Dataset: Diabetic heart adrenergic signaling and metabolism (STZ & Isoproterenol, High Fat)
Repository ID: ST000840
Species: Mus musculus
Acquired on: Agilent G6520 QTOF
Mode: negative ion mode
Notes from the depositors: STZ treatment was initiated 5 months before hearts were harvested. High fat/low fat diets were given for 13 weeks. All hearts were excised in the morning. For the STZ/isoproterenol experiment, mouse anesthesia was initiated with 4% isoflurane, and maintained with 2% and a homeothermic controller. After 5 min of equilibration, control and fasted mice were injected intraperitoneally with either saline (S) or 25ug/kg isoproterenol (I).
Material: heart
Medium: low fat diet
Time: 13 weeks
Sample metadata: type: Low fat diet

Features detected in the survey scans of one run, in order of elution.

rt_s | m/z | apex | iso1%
1587 | 294.876 | 9.6e2 | -
1588 | 210.920 | 2.8e3 | -
1590 | 234.910 | 3.8e3 | -
1590 | 366.870 | 8.3e2 | -
1591 | 372.954 | 8.3e2 | -
1592 | 194.897 | 2.5e3 | -
1593 | 432.245 | 1.4e3 | -
1593 | 592.304 | 1.1e3 | -
1594 | 423.258 | 8.8e2 | -
1595 | 196.893 | 1.8e3 | -
1595 | 447.252 | 1.2e3 | -
1595 | 689.332 | 9.0e2 | -
1595 | 619.318 | 9.0e2 | -
1596 | 635.332 | 1.2e3 | -
1596 | 473.264 | 1.1e3 | -
1596 | 682.333 | 9.1e2 | -
1596 | 488.264 | 9.0e2 | -
1596 | 289.895 | 8.2e2 | -
1597 | 432.249 | 1.4e3 | -
1597 | 366.874 | 1.1e3 | -
1597 | 618.322 | 1.0e3 | -
1597 | 501.253 | 9.8e2 | -
1597 | 681.337 | 8.5e2 | -
1598 | 697.331 | 1.1e3 | 64
1598 | 462.250 | 8.9e2 | -
1598 | 727.349 | 8.3e2 | -
1599 | 233.912 | 4.4e3 | -
1599 | 709.336 | 9.3e2 | -
1599 | 671.325 | 9.2e2 | -
1599 | 337.884 | 9.1e2 | -
1599 | 268.888 | 9.0e2 | -
1599 | 663.332 | 9.0e2 | -
1599 | 675.339 | 8.9e2 | 62
1599 | 448.250 | 8.7e2 | -
1600 | 288.896 | 4.0e3 | -
1600 | 449.273 | 1.7e3 | -
1600 | 416.252 | 1.3e3 | -
1600 | 503.257 | 1.2e3 | -
1600 | 337.886 | 9.2e2 | -
1600 | 755.368 | 9.0e2 | 55
1600 | 729.341 | 9.0e2 | -
1601 | 607.354 | 1.6e3 | -
1601 | 447.258 | 1.5e3 | -
1601 | 591.312 | 1.2e3 | -
1601 | 661.341 | 1.2e3 | -
1601 | 753.350 | 1.2e3 | 58
1601 | 176.036 | 1.1e3 | -
1601 | 475.283 | 9.1e2 | -
1602 | 699.354 | 2.0e3 | 45
1602 | 459.287 | 1.3e3 | -
1602 | 601.302 | 1.2e3 | -
1602 | 476.301 | 9.5e2 | -
1602 | 783.390 | 8.9e2 | -
1603 | 489.262 | 1.5e3 | -
1603 | 643.338 | 1.3e3 | -
1603 | 617.326 | 1.2e3 | -
1603 | 711.330 | 9.1e2 | -
1604 | 433.278 | 3.7e3 | -
1604 | 487.264 | 2.1e3 | -
1604 | 407.263 | 2.0e3 | -
1604 | 461.262 | 1.9e3 | 46
1604 | 581.343 | 1.4e3 | -
1604 | 727.340 | 9.1e2 | -
1605 | 390.236 | 1.3e3 | -
1605 | 435.262 | 9.3e2 | -
1605 | 515.267 | 8.9e2 | -
1606 | 699.361 | 1.4e3 | -
1606 | 501.249 | 1.2e3 | -
1607 | 539.244 | 8.3e2 | -
1607 | 791.356 | 8.1e2 | -
1608 | 157.115 | 2.1e3 | -
1608 | 673.338 | 1.4e3 | -
1608 | 242.164 | 1.2e3 | -
1608 | 330.901 | 8.8e2 | -
1608 | 793.355 | 8.3e2 | -
1609 | 635.299 | 2.7e3 | 38
1609 | 609.293 | 1.3e3 | -
1609 | 402.996 | 1.3e3 | -
1609 | 663.323 | 1.2e3 | -
1609 | 309.087 | 1.1e3 | -
1609 | 475.276 | 9.1e2 | -
1609 | 174.049 | 8.4e2 | -
1609 | 463.261 | 9.2e2 | -
1609 | 727.329 | 8.2e2 | -
1610 | 196.893 | 1.3e3 | -
1610 | 434.276 | 1.1e3 | -
1611 | 679.192 | 2.0e3 | 53
1611 | 563.095 | 1.3e3 | -
1611 | 314.892 | 1.0e3 | -
1612 | 589.254 | 1.4e3 | -
1612 | 116.955 | 1.2e3 | -
1612 | 393.015 | 1.2e3 | -
1612 | 428.992 | 8.9e2 | -
1612 | 328.018 | 8.4e2 | -
1613 | 247.029 | 8.5e2 | -
1614 | 563.236 | 3.3e3 | -
1614 | 280.971 | 1.2e3 | -
1614 | 120.029 | 8.2e2 | -
1615 | 611.292 | 3.7e3 | 35
1615 | 399.036 | 2.9e3 | 27
1615 | 566.256 | 2.2e3 | -
1615 | 171.129 | 2.2e3 | -
1616 | 959.933 | 9.8e2 | -
1617 | 564.239 | 1.1e3 | -
1617 | 489.266 | 1.1e3 | 46
1618 | 194.902 | 2.6e3 | -
1618 | 330.964 | 1.5e3 | -
1619 | 116.952 | 1.1e3 | -
1620 | 380.960 | 2.5e3 | -
1620 | 401.035 | 1.4e3 | -
1620 | 1123.516 | 1.1e3 | -
1620 | 475.283 | 8.2e2 | -
1621 | 444.956 | 1.2e3 | -
1621 | 357.075 | 9.6e2 | -
1622 | 262.994 | 1.6e3 | -
1622 | 247.032 | 1.0e3 | -
1623 | 430.957 | 3.4e3 | -
1623 | 667.300 | 1.6e3 | 40
1623 | 494.951 | 1.5e3 | -
1624 | 199.159 | 1.4e3 | -
1625 | 1123.397 | 1.3e3 | -
1626 | 617.284 | 3.4e3 | 35
1626 | 480.952 | 2.2e3 | -
1626 | 544.944 | 1.2e3 | -
1626 | 1123.638 | 9.0e2 | -
1626 | 423.026 | 8.8e2 | -
1626 | 524.264 | 8.5e2 | -
1628 | 1123.510 | 1.2e3 | -
1629 | 530.945 | 1.1e3 | -
1632 | 210.919 | 1.5e3 | -
1632 | 309.158 | 1.5e3 | -
1633 | 253.204 | 1.4e3 | -
1634 | 297.140 | 1.2e3 | -
1634 | 353.185 | 1.1e3 | -
1634 | 279.151 | 1.0e3 | -
1635 | 227.189 | 4.2e3 | 20
1635 | 465.268 | 9.0e2 | -
1635 | 383.055 | 8.5e2 | -
1635 | 558.042 | 8.4e2 | -
1636 | 280.223 | 2.3e3 | -
1636 | 262.992 | 1.4e3 | -
1636 | 253.206 | 1.4e3 | -
1636 | 289.045 | 9.5e2 | -
1637 | 523.085 | 1.1e3 | -
1637 | 565.038 | 9.9e2 | -
1637 | 669.307 | 8.3e2 | -
1638 | 311.154 | 3.8e3 | 26
1638 | 241.205 | 3.0e3 | 17
1638 | 639.318 | 1.3e3 | 46
1638 | 645.311 | 1.2e3 | 43
1639 | 327.218 | 2.9e3 | 28
1639 | 359.103 | 2.5e3 | 36
1639 | 303.220 | 2.4e3 | -
1639 | 828.961 | 1.7e3 | -
1639 | 599.210 | 1.0e3 | -
1639 | 938.969 | 9.8e2 | -
1639 | 305.237 | 9.7e2 | -
1639 | 349.189 | 9.1e2 | -
1639 | 665.330 | 8.2e2 | -
1640 | 247.034 | 9.0e2 | -
1642 | 337.190 | 1.3e3 | -
1642 | 478.183 | 8.3e2 | -
1643 | 329.234 | 1.3e3 | -
1643 | 971.472 | 1.2e3 | -
1643 | 381.215 | 1.2e3 | -
1644 | 543.080 | 3.8e3 | 50
1644 | 466.129 | 2.2e3 | -
1644 | 524.263 | 1.8e3 | 51
1644 | 307.182 | 1.7e3 | -
1644 | 305.233 | 1.3e3 | -
1644 | 569.075 | 9.0e2 | -
1645 | 487.064 | 1.9e3 | 31
1645 | 427.121 | 1.9e3 | 34
1645 | 599.298 | 1.8e3 | -
1645 | 138.931 | 9.4e2 | -
1645 | 463.097 | 8.5e2 | -
1646 | 579.056 | 2.9e3 | 51
1646 | 339.187 | 1.6e3 | -
1646 | 485.065 | 1.5e3 | 45
1646 | 556.307 | 1.4e3 | 41
1646 | 380.959 | 1.2e3 | -
1646 | 595.108 | 1.1e3 | 44
1646 | 594.109 | 9.8e2 | -
1647 | 409.218 | 1.9e3 | -
1648 | 593.111 | 1.4e3 | -
1649 | 379.052 | 1.1e3 | -
1649 | 351.203 | 9.4e2 | -
1649 | 435.247 | 8.8e2 | -
1650 | 269.235 | 1.6e3 | -
1650 | 556.302 | 1.6e3 | -
1650 | 321.196 | 1.2e3 | -
1650 | 539.120 | 8.7e2 | 50
1650 | 557.436 | 8.5e2 | -
1650 | 679.272 | 8.5e2 | -
1651 | 624.316 | 1.7e3 | -
1651 | 699.290 | 1.7e3 | 41
1652 | 395.234 | 1.1e3 | -
1652 | 480.954 | 9.9e2 | -
1653 | 194.898 | 2.7e3 | -
1653 | 777.262 | 1.5e3 | 46
